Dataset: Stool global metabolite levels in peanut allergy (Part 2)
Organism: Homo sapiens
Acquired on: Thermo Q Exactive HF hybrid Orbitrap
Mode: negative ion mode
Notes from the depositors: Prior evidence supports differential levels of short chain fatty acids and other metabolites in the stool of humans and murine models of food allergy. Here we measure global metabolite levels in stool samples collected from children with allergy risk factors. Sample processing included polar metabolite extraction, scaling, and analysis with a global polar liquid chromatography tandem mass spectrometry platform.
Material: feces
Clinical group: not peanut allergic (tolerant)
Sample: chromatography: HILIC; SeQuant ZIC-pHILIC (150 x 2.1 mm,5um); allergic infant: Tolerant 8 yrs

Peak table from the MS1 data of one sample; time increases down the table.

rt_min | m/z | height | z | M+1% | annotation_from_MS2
3.08 | 275.6958 | 6.0e5 | - | - |
3.08 | 373.2749 | 4.8e5 | 1 | 25 |
3.08 | 203.1362 | 4.3e5 | - | - |
3.11 | 387.2546 | 8.8e6 | 1 | 18 |
3.11 | 226.1573 | 3.0e6 | 2 | 19 |
3.11 | 238.1574 | 2.9e6 | 2 | 21 |
3.11 | 262.1863 | 1.2e6 | 2 | 29 |
3.11 | 237.1494 | 6.8e5 | 2 | 30 |
3.11 | 251.1652 | 4.9e5 | 2 | 33 |
3.11 | 453.3220 | 3.9e5 | 1 | 31 |
3.11 | 204.1441 | 3.8e5 | 2 | 28 |
3.11 | 551.3956 | 2.7e5 | - | - |
3.13 | 179.0907 | 4.6e6 | 2 | 15 |
3.13 | 157.1229 | 6.9e5 | - | - |
3.16 | 261.1785 | 8.2e6 | 2 | 26 |
3.16 | 212.1415 | 7.0e6 | 2 | 19 |
3.16 | 375.2907 | 4.2e6 | 1 | 20 |
3.16 | 225.1495 | 3.4e6 | 2 | 21 |
3.16 | 227.1222 | 3.2e6 | 1 | 8 |
3.16 | 224.1416 | 2.0e6 | - | - |
3.16 | 359.1899 | 1.6e6 | 1 | 16 |
3.16 | 274.1863 | 1.2e6 | 2 | 29 |
3.16 | 523.3640 | 1.1e6 | 1 | 29 |
3.16 | 297.1134 | 1.1e6 | 1 | 19 |
3.16 | 156.1150 | 8.2e5 | - | - |
3.16 | 451.3065 | 6.3e5 | 1 | 31 |
3.16 | 449.2906 | 5.9e5 | 1 | 35 |
3.16 | 477.3220 | 5.8e5 | 1 | 29 |
3.16 | 168.1151 | 5.4e5 | 2 | 21 |
3.16 | 427.2160 | 3.2e5 | - | - |
3.16 | 321.2070 | 3.1e5 | - | - |
3.16 | 273.1787 | 3.0e5 | - | - |
3.20 | 260.1706 | 3.3e6 | - | - |
3.20 | 275.1489 | 3.0e6 | 2 | 21 |
3.20 | 185.1114 | 2.1e6 | 1 | 7 |
3.20 | 425.2907 | 1.2e6 | 1 | 27 |
3.20 | 521.3480 | 6.0e5 | 1 | 38 |
3.20 | 245.0488 | 5.1e5 | - | - |
3.20 | 257.0819 | 3.9e5 | - | - |
3.20 | 420.2292 | 3.5e5 | - | - |
3.20 | 284.1996 | 3.4e5 | 2 | 45 |
3.20 | 223.1812 | 3.1e5 | - | - |
3.20 | 368.1899 | 3.0e5 | 1 | 23 |
3.23 | 389.2702 | 5.7e7 | 1 | 26 |
3.23 | 248.1704 | 3.4e6 | 2 | 24 |
3.23 | 213.1040 | 2.9e6 | 2 | 19 |
3.23 | 331.2491 | 1.4e6 | 1 | 21 |
3.23 | 283.1462 | 7.9e5 | 2 | 31 |
3.23 | 143.1071 | 7.4e5 | - | - |
3.23 | 155.1071 | 2.8e5 | - | - |
3.27 | 283.1915 | 1.2e6 | 2 | 32 |
3.27 | 270.1838 | 8.1e5 | 2 | 32 |
3.27 | 329.2332 | 7.0e5 | 1 | 22 |
3.27 | 245.9359 | 5.8e5 | - | - |
3.27 | 210.1134 | 4.8e5 | - | - |
3.27 | 435.2746 | 4.4e5 | 1 | 32 |
3.27 | 177.1203 | 4.2e5 | - | - |
3.27 | 213.1492 | 3.9e5 | - | - |
3.27 | 223.1337 | 3.9e5 | - | - |
3.27 | 389.4077 | 3.8e5 | 1 | 29 |
3.27 | 275.1308 | 3.6e5 | 2 | 33 |
3.27 | 355.2488 | 3.3e5 | - | - |
3.27 | 305.1185 | 3.1e5 | - | - |
3.27 | 294.1482 | 3.0e5 | - | - |
3.27 | 282.1384 | 2.6e5 | 2 | 46 |
3.27 | 375.1846 | 2.6e5 | - | - |
3.29 | 247.1627 | 1.9e7 | 2 | 32 |
3.29 | 211.1337 | 3.3e6 | 2 | 23 |
3.29 | 495.3327 | 3.2e6 | 1 | 30 | C28H47O7-
3.29 | 244.0649 | 2.1e6 | 1 | 7 |
3.29 | 211.1448 | 1.5e6 | - | - |
3.29 | 260.6723 | 9.2e5 | - | - |
3.29 | 199.0883 | 8.1e5 | - | - |
3.29 | 187.0883 | 6.7e5 | - | - |
3.29 | 224.6432 | 5.0e5 | - | - |
3.29 | 497.3488 | 4.9e5 | 1 | 42 |
3.29 | 447.3117 | 3.5e5 | - | - |
3.29 | 463.3066 | 3.1e5 | - | - |
3.29 | 189.1203 | 3.0e5 | - | - |
3.33 | 313.1082 | 1.8e6 | 1 | 21 |
3.33 | 403.2702 | 1.3e6 | 1 | 20 |
3.33 | 397.2133 | 1.3e6 | 1 | 32 |
3.33 | 255.1238 | 9.3e5 | - | - |
3.33 | 235.1172 | 8.6e5 | 2 | 34 |
3.33 | 423.2753 | 8.0e5 | 1 | 25 |
3.33 | 381.1924 | 6.0e5 | - | - |
3.33 | 325.1846 | 4.7e5 | - | - |
3.33 | 200.0961 | 4.6e5 | - | - |
3.33 | 551.3047 | 4.4e5 | 1 | 31 |
3.33 | 190.1282 | 3.1e5 | - | - |
3.33 | 187.0066 | 3.1e5 | - | - |
3.33 | 359.1978 | 3.0e5 | - | - |
3.33 | 278.1812 | 2.6e5 | - | - |
3.36 | 391.2857 | 6.7e7 | 1 | 26 |
3.36 | 297.1714 | 5.2e7 | 2 | 37 |
3.36 | 296.1638 | 3.0e7 | 2 | 35 |
3.36 | 593.3350 | 9.3e6 | 1 | 30 |
3.36 | 595.3506 | 7.4e6 | 1 | 34 |
3.36 | 282.1837 | 5.8e5 | 2 | 36 |
3.36 | 301.1558 | 5.6e5 | - | - |
